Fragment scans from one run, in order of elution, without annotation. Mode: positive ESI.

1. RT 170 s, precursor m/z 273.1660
[98.060, 0.09]
[128.066, 0.08]
[168.994, 0.10]
[235.933, 0.10]
[245.021, 0.06]
[262.096, 0.10]
[273.170, 1.00]

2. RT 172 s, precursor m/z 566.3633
[89.060, 0.43]
[133.085, 0.38]
[177.112, 0.14]
[178.114, 0.04]
[221.137, 0.05]
[265.163, 0.04]
[547.331, 0.60]
[548.337, 0.15]
[564.357, 1.00]
[566.362, 0.07]

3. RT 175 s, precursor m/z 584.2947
[131.002, 0.19]
[137.097, 0.19]
[214.895, 0.21]
[253.040, 0.19]
[289.033, 0.18]
[359.248, 0.24]
[412.971, 0.24]
[481.842, 0.19]
[508.216, 0.19]
[584.297, 1.00]

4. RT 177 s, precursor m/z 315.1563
[126.023, 0.06]
[131.008, 0.07]
[184.932, 0.06]
[188.103, 0.10]
[207.004, 0.07]
[225.063, 0.08]
[233.066, 0.06]
[251.081, 0.09]
[285.141, 0.06]
[315.157, 1.00]

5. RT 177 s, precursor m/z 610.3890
[89.059, 0.38]
[90.064, 0.04]
[131.066, 0.03]
[133.086, 0.34]
[177.112, 0.12]
[265.169, 0.05]
[591.357, 0.47]
[592.367, 0.08]
[593.371, 0.04]
[608.388, 1.00]

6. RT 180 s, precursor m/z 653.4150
[89.058, 0.31]
[133.085, 0.47]
[265.163, 0.09]
[296.293, 0.09]
[331.905, 0.09]
[373.344, 0.10]
[456.546, 0.09]
[635.384, 1.00]
[636.384, 0.26]
[653.417, 0.98]

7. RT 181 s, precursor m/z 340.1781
[140.073, 0.04]
[144.961, 0.03]
[156.078, 0.04]
[163.062, 0.05]
[166.083, 0.03]
[273.055, 0.03]
[284.232, 0.04]
[299.056, 0.04]
[330.186, 0.05]
[340.179, 1.00]

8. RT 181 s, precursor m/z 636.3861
[89.061, 1.00]
[131.069, 0.54]
[133.084, 0.77]
[134.091, 0.19]
[175.096, 0.19]
[177.112, 0.65]
[219.126, 0.18]
[221.136, 0.18]
[309.189, 0.25]
[636.385, 0.54]

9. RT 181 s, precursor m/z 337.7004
[89.058, 1.00]
[133.087, 0.65]
[166.089, 0.33]
[232.125, 0.72]
[251.085, 0.55]
[277.094, 0.48]
[295.111, 0.37]
[315.154, 0.56]
[319.153, 0.41]
[329.190, 0.64]

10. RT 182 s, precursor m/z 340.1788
[89.062, 0.17]
[135.000, 0.09]
[144.080, 0.18]
[156.991, 0.08]
[167.087, 0.08]
[210.093, 0.08]
[253.088, 0.08]
[314.150, 0.08]
[329.687, 0.08]
[340.177, 1.00]

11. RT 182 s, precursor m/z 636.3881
[87.043, 0.12]
[89.058, 0.36]
[130.129, 0.13]
[131.072, 0.18]
[133.085, 1.00]
[177.111, 0.48]
[219.126, 0.16]
[221.136, 0.19]
[222.138, 0.16]
[636.390, 0.27]

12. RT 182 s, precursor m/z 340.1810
[143.108, 0.04]
[210.100, 0.06]
[232.123, 0.04]
[266.887, 0.05]
[281.143, 0.05]
[282.018, 0.05]
[317.857, 0.05]
[337.179, 0.04]
[338.099, 0.06]
[340.179, 1.00]

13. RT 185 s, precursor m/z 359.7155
[89.058, 1.00]
[144.074, 0.56]
[166.090, 0.50]
[177.114, 0.28]
[188.104, 0.31]
[210.119, 0.53]
[219.099, 0.17]
[228.770, 0.18]
[297.061, 0.21]
[351.201, 0.31]

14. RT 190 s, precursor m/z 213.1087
[79.055, 0.08]
[122.099, 0.08]
[123.009, 0.08]
[125.989, 0.12]
[143.992, 0.08]
[149.935, 0.08]
[177.168, 0.12]
[188.979, 0.10]
[189.991, 0.11]
[213.111, 1.00]

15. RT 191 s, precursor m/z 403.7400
[89.058, 1.00]
[102.071, 0.27]
[133.089, 0.36]
[166.090, 0.29]
[177.112, 0.42]
[183.085, 0.23]
[221.158, 0.24]
[309.188, 0.21]
[365.109, 0.22]
[395.236, 0.39]

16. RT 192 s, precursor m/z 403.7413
[89.061, 0.76]
[117.067, 0.13]
[123.079, 0.14]
[133.084, 1.00]
[166.089, 0.15]
[188.100, 0.16]
[210.114, 0.28]
[259.085, 0.15]
[390.024, 0.18]
[395.223, 0.32]

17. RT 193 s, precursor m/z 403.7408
[89.059, 0.72]
[133.087, 0.30]
[144.082, 0.37]
[166.092, 0.49]
[214.122, 0.25]
[243.154, 0.27]
[274.016, 0.22]
[276.148, 0.26]
[384.232, 0.33]
[395.234, 1.00]

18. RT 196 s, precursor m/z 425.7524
[133.086, 0.82]
[177.110, 0.78]
[187.105, 0.23]
[188.101, 1.00]
[195.126, 0.20]
[232.136, 0.47]
[335.984, 0.23]
[343.226, 0.21]
[362.849, 0.22]
[417.235, 0.57]

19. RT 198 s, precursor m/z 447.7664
[89.057, 0.43]
[133.087, 1.00]
[177.114, 0.44]
[188.104, 0.49]
[193.049, 0.49]
[210.118, 0.35]
[221.142, 0.35]
[428.281, 0.34]
[439.254, 0.69]
[439.758, 0.32]

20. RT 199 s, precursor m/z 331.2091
[150.065, 0.06]
[204.939, 0.06]
[205.014, 0.06]
[225.042, 0.05]
[228.194, 0.06]
[284.056, 0.06]
[286.004, 0.06]
[320.884, 0.07]
[329.191, 0.19]
[331.209, 1.00]

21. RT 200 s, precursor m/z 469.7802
[89.060, 0.55]
[133.085, 1.00]
[166.089, 0.23]
[177.109, 0.33]
[188.099, 0.17]
[210.117, 0.26]
[243.144, 0.16]
[298.168, 0.21]
[450.273, 0.46]
[461.266, 0.78]

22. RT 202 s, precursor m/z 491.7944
[89.059, 0.82]
[133.086, 1.00]
[166.093, 0.59]
[177.108, 0.41]
[188.104, 0.40]
[199.124, 0.39]
[232.128, 0.94]
[254.140, 0.62]
[483.276, 0.49]
[483.770, 0.69]

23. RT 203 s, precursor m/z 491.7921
[89.060, 0.38]
[133.088, 1.00]
[188.101, 0.44]
[221.145, 0.32]
[475.219, 0.40]
[476.238, 0.36]
[480.799, 0.45]
[483.282, 0.60]
[483.780, 0.53]
[484.281, 0.46]

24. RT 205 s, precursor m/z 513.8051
[89.058, 0.76]
[133.087, 1.00]
[177.113, 0.79]
[210.119, 0.52]
[254.142, 0.38]
[502.815, 0.52]
[503.326, 0.34]
[505.290, 0.93]
[505.793, 0.63]
[513.798, 0.36]

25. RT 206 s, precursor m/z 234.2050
[111.044, 0.10]
[124.086, 0.06]
[155.980, 0.07]
[163.109, 0.10]
[183.998, 0.06]
[185.037, 0.06]
[186.185, 0.13]
[195.139, 0.06]
[207.059, 0.07]
[234.203, 1.00]

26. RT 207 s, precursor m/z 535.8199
[89.060, 0.52]
[133.086, 0.90]
[166.089, 0.46]
[193.051, 0.47]
[254.142, 0.37]
[519.246, 0.35]
[524.830, 0.36]
[527.309, 0.50]
[527.807, 1.00]
[535.817, 0.98]

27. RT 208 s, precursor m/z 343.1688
[130.982, 0.08]
[163.016, 0.05]
[184.056, 0.07]
[216.071, 0.05]
[270.111, 0.07]
[276.040, 0.07]
[277.883, 0.07]
[280.883, 0.06]
[341.145, 0.05]
[343.170, 1.00]

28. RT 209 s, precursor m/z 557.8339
[89.060, 0.34]
[133.084, 1.00]
[177.112, 0.39]
[188.099, 0.47]
[210.122, 0.42]
[221.145, 0.36]
[254.141, 0.51]
[547.334, 0.51]
[549.322, 0.97]
[557.834, 0.60]

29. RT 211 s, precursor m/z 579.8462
[89.059, 1.00]
[133.085, 0.53]
[188.101, 0.74]
[193.050, 0.65]
[298.167, 0.39]
[563.266, 0.36]
[571.335, 0.90]
[571.837, 0.87]
[577.371, 0.45]
[579.854, 0.99]

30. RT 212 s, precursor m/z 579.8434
[89.059, 0.81]
[133.084, 0.36]
[134.090, 0.26]
[193.049, 0.39]
[210.115, 0.27]
[254.142, 0.31]
[563.277, 0.27]
[571.329, 0.92]
[571.834, 0.27]
[579.848, 1.00]

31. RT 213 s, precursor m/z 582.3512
[89.060, 0.75]
[133.085, 1.00]
[177.112, 0.97]
[193.048, 0.33]
[199.127, 0.48]
[243.150, 0.33]
[265.170, 0.37]
[571.826, 0.36]
[579.843, 0.40]
[580.346, 0.42]

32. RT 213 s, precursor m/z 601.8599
[89.057, 0.52]
[133.085, 0.77]
[177.112, 0.31]
[221.135, 0.47]
[243.150, 0.52]
[254.142, 0.35]
[593.346, 0.75]
[593.848, 0.41]
[599.392, 0.37]
[601.860, 1.00]

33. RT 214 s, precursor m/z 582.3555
[80.056, 0.20]
[89.058, 0.59]
[133.087, 0.47]
[177.111, 1.00]
[199.124, 0.52]
[221.143, 0.31]
[243.151, 0.17]
[542.055, 0.16]
[571.840, 0.19]
[579.845, 0.22]

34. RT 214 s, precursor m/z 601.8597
[89.058, 0.92]
[133.088, 0.45]
[144.077, 0.28]
[177.109, 0.40]
[210.118, 0.51]
[276.158, 0.30]
[582.363, 0.28]
[593.351, 0.44]
[593.848, 0.38]
[601.859, 1.00]

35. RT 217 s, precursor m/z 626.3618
[177.113, 0.08]
[246.919, 0.06]
[269.942, 0.06]
[289.944, 0.07]
[541.007, 0.06]
[559.023, 0.06]
[622.031, 0.06]
[623.031, 1.00]
[624.033, 0.22]
[626.354, 0.09]

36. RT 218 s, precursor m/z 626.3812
[133.086, 0.08]
[155.101, 0.04]
[221.139, 0.05]
[227.927, 0.04]
[245.937, 0.05]
[274.933, 0.04]
[541.008, 0.11]
[622.029, 0.12]
[623.030, 1.00]
[624.033, 0.27]

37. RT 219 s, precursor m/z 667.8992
[89.060, 0.33]
[133.087, 0.58]
[177.109, 0.31]
[237.075, 0.28]
[622.030, 0.33]
[659.890, 0.42]
[660.378, 0.31]
[665.424, 0.67]
[665.918, 0.35]
[667.903, 1.00]

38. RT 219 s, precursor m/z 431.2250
[89.061, 0.28]
[102.065, 0.08]
[133.080, 0.12]
[149.097, 0.08]
[177.111, 0.14]
[214.168, 0.09]
[276.998, 0.09]
[329.159, 0.08]
[410.695, 0.12]
[431.228, 1.00]

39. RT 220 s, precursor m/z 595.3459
[285.162, 0.15]
[343.163, 0.26]
[344.170, 0.43]
[345.175, 0.32]
[346.180, 0.11]
[360.980, 0.08]
[470.263, 0.36]
[471.267, 0.39]
[593.334, 0.40]
[595.353, 1.00]

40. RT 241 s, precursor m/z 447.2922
[84.958, 0.07]
[149.024, 0.07]
[184.001, 0.10]
[235.064, 0.09]
[276.845, 0.07]
[409.030, 0.07]
[422.102, 0.08]
[430.333, 0.19]
[431.338, 0.07]
[447.288, 1.00]

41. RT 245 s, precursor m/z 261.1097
[84.960, 0.11]
[114.061, 0.10]
[129.043, 0.19]
[181.119, 0.11]
[214.017, 0.11]
[214.041, 0.14]
[214.215, 0.10]
[234.947, 0.10]
[238.971, 0.13]
[261.112, 1.00]

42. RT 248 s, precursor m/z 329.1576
[135.114, 0.10]
[145.091, 0.11]
[191.176, 0.11]
[211.096, 0.14]
[213.053, 0.09]
[220.121, 0.10]
[223.073, 0.09]
[229.136, 0.12]
[283.149, 0.10]
[329.160, 1.00]

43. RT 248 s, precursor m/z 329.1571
[85.098, 0.08]
[101.996, 0.07]
[123.025, 0.06]
[139.069, 0.06]
[153.089, 0.08]
[180.079, 0.07]
[207.130, 0.08]
[283.157, 0.07]
[299.084, 0.07]
[329.156, 1.00]

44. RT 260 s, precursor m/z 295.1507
[90.979, 0.11]
[95.082, 0.10]
[96.088, 0.14]
[145.050, 0.11]
[153.122, 0.15]
[166.999, 0.11]
[219.119, 0.11]
[235.133, 0.10]
[273.104, 0.09]
[295.148, 1.00]

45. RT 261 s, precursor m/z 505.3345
[79.025, 0.05]
[224.176, 0.05]
[241.173, 0.04]
[247.135, 0.04]
[402.799, 0.05]
[440.524, 0.05]
[462.097, 0.04]
[479.834, 0.04]
[494.779, 0.06]
[505.335, 1.00]

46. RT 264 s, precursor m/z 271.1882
[154.995, 0.10]
[169.081, 0.06]
[176.147, 0.06]
[219.875, 0.06]
[237.182, 0.14]
[266.893, 0.05]
[271.189, 1.00]

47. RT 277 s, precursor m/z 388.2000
[127.004, 0.20]
[227.928, 0.24]
[265.087, 0.22]
[276.953, 0.22]
[283.149, 0.16]
[318.219, 0.40]
[332.934, 0.27]
[340.998, 0.25]
[385.218, 0.20]
[388.200, 1.00]

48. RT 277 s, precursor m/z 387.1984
[119.084, 0.04]
[193.970, 0.05]
[215.133, 0.05]
[245.043, 0.05]
[308.718, 0.04]
[329.173, 0.04]
[341.195, 0.16]
[348.110, 0.06]
[371.238, 0.05]
[387.199, 1.00]

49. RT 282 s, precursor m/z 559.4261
[117.093, 0.52]
[133.069, 0.45]
[161.138, 0.48]
[175.137, 1.00]
[233.184, 0.40]
[365.780, 0.40]
[390.314, 0.54]
[483.334, 0.55]
[541.389, 0.69]
[559.426, 0.55]

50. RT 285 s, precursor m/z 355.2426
[131.084, 0.19]
[143.082, 0.12]
[149.020, 0.07]
[173.132, 0.07]
[201.129, 0.08]
[246.018, 0.09]
[248.944, 0.08]
[256.895, 0.09]
[353.236, 0.10]
[355.242, 1.00]

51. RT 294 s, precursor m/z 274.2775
[97.101, 0.74]
[117.074, 0.49]
[118.002, 0.94]
[178.019, 0.60]
[187.102, 0.62]
[248.138, 0.64]
[254.215, 0.51]
[254.244, 1.00]
[257.265, 0.40]

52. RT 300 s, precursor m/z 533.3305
[82.075, 0.11]
[171.120, 0.06]
[207.130, 0.06]
[216.916, 0.08]
[271.039, 0.07]
[332.220, 0.07]
[459.256, 0.06]
[487.314, 0.07]
[489.827, 0.06]
[533.326, 1.00]

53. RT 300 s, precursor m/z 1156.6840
[212.166, 0.25]
[214.085, 0.45]
[285.162, 0.21]
[488.267, 0.21]
[538.321, 0.50]
[539.324, 0.20]
[601.353, 0.26]
[669.418, 0.45]
[945.522, 0.40]
[1156.683, 1.00]

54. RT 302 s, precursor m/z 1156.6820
[213.166, 0.21]
[426.253, 0.23]
[488.266, 0.18]
[498.284, 0.17]
[538.324, 0.31]
[556.329, 0.25]
[601.369, 0.26]
[714.444, 0.22]
[945.521, 0.17]
[1156.683, 1.00]

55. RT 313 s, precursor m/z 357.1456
[177.165, 0.09]
[239.201, 0.05]
[255.972, 0.07]
[306.160, 0.08]
[311.147, 0.07]
[312.976, 0.05]
[314.189, 0.29]
[332.196, 0.07]
[357.146, 1.00]

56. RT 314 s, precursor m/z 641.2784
[144.091, 0.10]
[171.116, 0.14]
[199.149, 0.40]
[225.162, 0.10]
[380.991, 0.10]
[521.238, 0.12]
[579.260, 0.15]
[581.253, 0.27]
[639.307, 0.24]
[641.274, 1.00]

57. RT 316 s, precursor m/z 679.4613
[120.079, 0.01]
[233.178, 0.01]
[276.101, 0.02]
[307.181, 0.01]
[335.160, 0.04]
[369.154, 0.02]
[419.249, 0.01]
[553.950, 0.01]
[675.519, 0.02]
[679.459, 1.00]

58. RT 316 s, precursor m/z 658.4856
[117.089, 0.70]
[175.132, 1.00]
[231.155, 0.10]
[233.175, 0.59]
[291.217, 0.17]
[349.100, 0.10]
[407.310, 0.12]
[614.008, 0.12]
[653.728, 0.10]
[655.309, 0.14]

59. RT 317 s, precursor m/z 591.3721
[118.088, 0.08]
[251.144, 0.09]
[273.171, 0.10]
[532.574, 0.09]
[545.366, 0.11]
[565.242, 0.08]
[567.032, 0.09]
[569.251, 0.09]
[570.315, 0.08]
[591.373, 1.00]

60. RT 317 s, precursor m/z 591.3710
[88.862, 0.09]
[89.071, 0.10]
[119.086, 0.08]
[143.107, 0.08]
[191.976, 0.08]
[257.036, 0.10]
[283.260, 0.08]
[319.244, 0.08]
[487.344, 0.08]
[591.372, 1.00]

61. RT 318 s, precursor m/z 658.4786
[89.051, 0.10]
[117.091, 1.00]
[131.090, 0.09]
[175.136, 0.94]
[224.883, 0.09]
[233.171, 0.24]
[324.150, 0.10]
[349.251, 0.22]
[351.201, 0.09]
[658.475, 0.12]

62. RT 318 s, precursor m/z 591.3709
[89.057, 0.08]
[227.013, 0.05]
[299.060, 0.05]
[409.953, 0.05]
[414.135, 0.06]
[487.311, 0.05]
[514.158, 0.10]
[551.087, 0.07]
[589.348, 0.06]
[591.368, 1.00]

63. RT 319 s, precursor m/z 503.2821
[187.146, 0.12]
[247.165, 0.07]
[399.241, 0.09]
[427.229, 0.09]
[428.239, 0.09]
[457.280, 0.08]
[458.273, 0.08]
[463.202, 0.07]
[485.299, 0.08]
[503.284, 1.00]

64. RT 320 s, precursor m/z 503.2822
[85.100, 0.05]
[152.035, 0.05]
[273.045, 0.05]
[315.251, 0.05]
[430.091, 0.08]
[457.181, 0.05]
[457.281, 0.22]
[458.180, 0.06]
[473.182, 0.06]
[503.282, 1.00]

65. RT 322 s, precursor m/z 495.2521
[132.088, 0.10]
[161.128, 0.10]
[175.145, 0.16]
[203.124, 0.16]
[355.220, 0.15]
[375.225, 0.15]
[435.235, 0.24]
[436.237, 0.12]
[493.251, 0.15]
[495.259, 1.00]

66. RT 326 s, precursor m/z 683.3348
[86.100, 0.11]
[88.937, 0.14]
[337.236, 0.11]
[357.145, 1.00]
[371.164, 0.34]
[372.162, 0.13]
[423.262, 0.10]
[505.355, 0.10]
[621.284, 0.13]
[681.538, 0.09]

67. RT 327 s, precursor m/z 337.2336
[113.062, 0.08]
[123.040, 0.06]
[156.957, 0.07]
[157.097, 0.07]
[177.125, 0.09]
[252.167, 0.07]
[256.924, 0.06]
[319.077, 0.07]
[335.168, 0.15]
[337.237, 1.00]

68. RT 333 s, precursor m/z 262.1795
[141.983, 0.06]
[186.093, 0.06]
[193.142, 0.09]
[215.147, 0.06]
[229.144, 0.45]
[230.151, 0.16]
[242.886, 0.07]
[244.173, 0.59]
[245.175, 0.25]
[262.182, 1.00]

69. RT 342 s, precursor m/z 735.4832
[89.061, 0.09]
[152.983, 0.09]
[172.018, 0.09]
[279.123, 0.09]
[292.203, 0.11]
[371.171, 0.12]
[443.138, 0.10]
[557.302, 0.11]
[673.331, 0.09]
[735.490, 1.00]

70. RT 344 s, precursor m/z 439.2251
[81.072, 0.05]
[177.164, 0.05]
[178.174, 0.04]
[259.122, 0.04]
[319.180, 0.05]
[379.210, 0.24]
[380.207, 0.06]
[423.328, 0.07]
[437.249, 0.11]
[439.226, 1.00]

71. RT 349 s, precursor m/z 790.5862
[117.088, 0.29]
[349.255, 0.18]
[401.147, 0.21]
[447.294, 0.19]
[496.849, 0.18]
[562.031, 0.18]
[667.354, 0.21]
[674.333, 0.19]
[773.559, 0.26]
[790.594, 1.00]

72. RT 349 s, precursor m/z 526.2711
[95.084, 0.25]
[119.089, 0.20]
[285.183, 0.29]
[345.204, 0.22]
[405.228, 0.45]
[465.244, 0.88]
[466.245, 0.40]
[523.294, 0.68]
[524.306, 0.32]
[526.273, 1.00]

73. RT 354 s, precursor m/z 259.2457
[86.058, 0.06]
[181.063, 0.06]
[198.188, 0.06]
[212.233, 0.10]
[230.248, 1.00]
[231.249, 0.28]
[232.256, 0.06]
[240.231, 0.56]
[241.261, 0.06]
[259.247, 0.35]

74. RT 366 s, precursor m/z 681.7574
[89.060, 0.44]
[133.087, 0.83]
[155.103, 0.52]
[177.114, 0.41]
[188.105, 1.00]
[247.205, 0.40]
[407.210, 0.39]
[674.764, 0.43]
[675.101, 0.50]
[680.099, 0.41]

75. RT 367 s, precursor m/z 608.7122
[87.042, 0.36]
[89.059, 1.00]
[121.062, 0.55]
[133.085, 0.69]
[144.077, 0.47]
[155.100, 0.42]
[177.112, 0.80]
[221.136, 0.43]
[606.731, 0.52]
[608.708, 0.65]

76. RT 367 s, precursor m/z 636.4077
[89.059, 0.75]
[121.063, 0.32]
[133.084, 1.00]
[165.088, 0.25]
[177.110, 0.59]
[254.149, 0.28]
[451.235, 0.43]
[495.254, 0.23]
[613.344, 0.24]
[636.416, 0.51]

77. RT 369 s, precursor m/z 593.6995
[89.059, 1.00]
[133.085, 0.98]
[165.090, 0.37]
[177.112, 0.66]
[210.116, 0.61]
[232.127, 0.30]
[247.209, 0.43]
[407.210, 0.44]
[495.261, 0.30]
[593.696, 0.72]

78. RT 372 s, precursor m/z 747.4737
[85.101, 0.33]
[89.058, 0.41]
[133.085, 0.49]
[177.112, 0.44]
[227.198, 0.41]
[247.205, 0.36]
[291.231, 0.31]
[744.487, 0.43]
[744.998, 0.33]
[747.474, 1.00]

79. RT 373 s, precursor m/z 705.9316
[89.060, 0.43]
[131.070, 0.14]
[133.087, 0.42]
[221.137, 0.15]
[227.199, 0.16]
[247.206, 0.14]
[702.943, 0.65]
[703.445, 0.79]
[703.950, 0.32]
[705.925, 1.00]

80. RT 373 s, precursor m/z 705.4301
[89.058, 0.16]
[133.083, 0.11]
[177.114, 0.13]
[227.201, 0.19]
[694.439, 0.06]
[694.940, 0.08]
[702.503, 0.10]
[702.947, 0.45]
[703.449, 0.36]
[705.424, 1.00]

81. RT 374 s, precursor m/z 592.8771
[89.059, 0.38]
[133.084, 0.38]
[155.099, 0.21]
[177.110, 0.26]
[199.127, 0.28]
[210.118, 0.17]
[291.230, 0.26]
[584.365, 0.21]
[584.867, 0.20]
[592.881, 1.00]

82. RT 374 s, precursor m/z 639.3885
[89.060, 0.18]
[133.086, 0.14]
[177.112, 0.17]
[227.203, 0.07]
[628.396, 0.08]
[628.895, 0.10]
[636.910, 0.43]
[637.361, 0.10]
[637.407, 0.29]
[639.384, 1.00]

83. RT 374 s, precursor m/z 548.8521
[85.102, 0.39]
[89.057, 0.65]
[121.064, 0.46]
[133.085, 1.00]
[231.208, 0.39]
[247.207, 0.56]
[291.230, 0.53]
[351.257, 0.43]
[451.225, 0.48]
[540.335, 0.38]

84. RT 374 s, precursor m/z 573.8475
[85.102, 0.13]
[89.058, 0.20]
[133.084, 0.20]
[177.111, 0.32]
[227.200, 0.27]
[247.207, 0.11]
[291.234, 0.12]
[499.281, 0.13]
[570.872, 0.21]
[573.846, 1.00]

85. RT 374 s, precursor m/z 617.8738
[89.059, 0.33]
[133.086, 0.38]
[227.202, 0.36]
[331.955, 0.38]
[393.972, 0.43]
[477.990, 0.33]
[540.006, 0.60]
[614.894, 0.59]
[615.389, 0.48]
[617.875, 1.00]

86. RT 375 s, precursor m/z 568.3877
[89.058, 0.36]
[121.066, 0.30]
[133.084, 0.80]
[227.200, 1.00]
[228.205, 0.26]
[407.209, 0.17]
[565.302, 0.26]
[566.297, 0.23]
[566.336, 0.32]
[568.396, 0.23]

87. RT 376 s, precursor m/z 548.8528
[89.058, 0.77]
[133.085, 0.82]
[157.120, 0.29]
[177.109, 0.74]
[247.209, 0.42]
[291.234, 0.31]
[477.274, 0.51]
[493.277, 0.43]
[540.336, 0.46]
[548.854, 1.00]

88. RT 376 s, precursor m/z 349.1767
[231.125, 0.07]
[245.140, 0.04]
[256.116, 0.05]
[302.884, 0.07]
[313.142, 0.06]
[331.957, 0.05]
[347.217, 0.04]
[349.175, 1.00]

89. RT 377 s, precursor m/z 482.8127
[85.103, 0.56]
[89.057, 0.86]
[121.068, 0.84]
[227.201, 1.00]
[243.148, 0.58]
[291.230, 0.68]
[311.202, 0.73]
[411.224, 0.38]
[474.803, 0.38]
[480.276, 0.39]

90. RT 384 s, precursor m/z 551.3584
[109.100, 0.03]
[175.148, 0.04]
[231.210, 0.05]
[291.232, 0.03]
[373.232, 0.05]
[433.254, 0.06]
[491.300, 0.05]
[493.278, 0.17]
[549.296, 0.04]
[551.354, 1.00]

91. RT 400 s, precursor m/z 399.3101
[135.122, 0.10]
[139.149, 0.07]
[185.113, 0.08]
[213.086, 0.09]
[237.237, 0.10]
[246.117, 0.08]
[353.231, 0.09]
[380.295, 0.08]
[397.152, 0.10]
[399.306, 1.00]

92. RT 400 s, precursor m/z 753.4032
[121.063, 0.15]
[177.110, 0.13]
[376.690, 0.12]
[573.351, 0.12]
[634.362, 0.12]
[693.375, 0.17]
[750.407, 0.11]
[751.429, 0.55]
[751.513, 0.57]
[753.405, 1.00]

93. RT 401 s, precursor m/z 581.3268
[149.138, 0.10]
[277.249, 0.09]
[401.268, 0.19]
[459.312, 0.12]
[461.290, 0.24]
[462.280, 0.10]
[521.308, 0.32]
[522.312, 0.16]
[579.347, 0.31]
[581.328, 1.00]

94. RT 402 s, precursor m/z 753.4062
[513.314, 0.23]
[573.334, 0.15]
[632.390, 0.16]
[633.354, 0.13]
[691.410, 0.13]
[693.377, 0.24]
[750.514, 0.19]
[751.429, 0.46]
[751.514, 0.93]
[753.401, 1.00]

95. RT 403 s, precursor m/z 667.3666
[325.277, 0.09]
[545.334, 0.08]
[547.322, 0.15]
[549.312, 0.11]
[607.349, 0.16]
[663.485, 0.10]
[664.468, 0.18]
[665.386, 0.54]
[665.472, 0.08]
[667.373, 1.00]

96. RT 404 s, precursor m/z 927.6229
[171.115, 0.09]
[183.121, 0.10]
[339.285, 0.11]
[566.349, 0.09]
[743.337, 0.07]
[923.514, 0.10]
[923.641, 0.09]
[924.476, 0.14]
[925.480, 0.47]
[927.623, 1.00]

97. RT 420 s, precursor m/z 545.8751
[81.035, 0.47]
[89.059, 0.55]
[133.085, 0.74]
[186.123, 1.00]
[211.106, 0.40]
[232.132, 0.51]
[265.164, 0.49]
[454.273, 0.44]
[537.364, 0.66]
[545.877, 0.96]

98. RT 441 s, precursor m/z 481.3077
[89.061, 0.07]
[127.145, 0.06]
[133.087, 0.12]
[177.108, 0.04]
[283.263, 0.40]
[284.267, 0.06]
[470.312, 0.04]
[471.346, 0.04]
[479.337, 0.05]
[481.307, 1.00]

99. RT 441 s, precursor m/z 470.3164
[123.113, 0.29]
[124.081, 0.65]
[133.085, 0.80]
[155.100, 0.27]
[211.248, 0.39]
[221.139, 0.65]
[283.261, 0.85]
[467.298, 0.43]
[467.808, 1.00]
[468.311, 0.72]

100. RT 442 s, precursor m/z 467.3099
[83.090, 0.10]
[89.058, 0.13]
[133.089, 0.15]
[146.090, 0.10]
[168.105, 0.10]
[243.146, 0.15]
[283.266, 0.09]
[351.215, 0.10]
[450.794, 0.11]
[467.308, 1.00]

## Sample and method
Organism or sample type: Homo sapiens
Mass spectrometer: maXis
Study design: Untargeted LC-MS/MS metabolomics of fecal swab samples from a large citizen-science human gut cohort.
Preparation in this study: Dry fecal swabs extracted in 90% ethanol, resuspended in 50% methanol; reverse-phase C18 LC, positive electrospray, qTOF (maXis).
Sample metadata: extract: 90% ethanol, resuspended in 50% methanol; material: feces; clinical group: healthy
Title: AmericanGut3K dataset
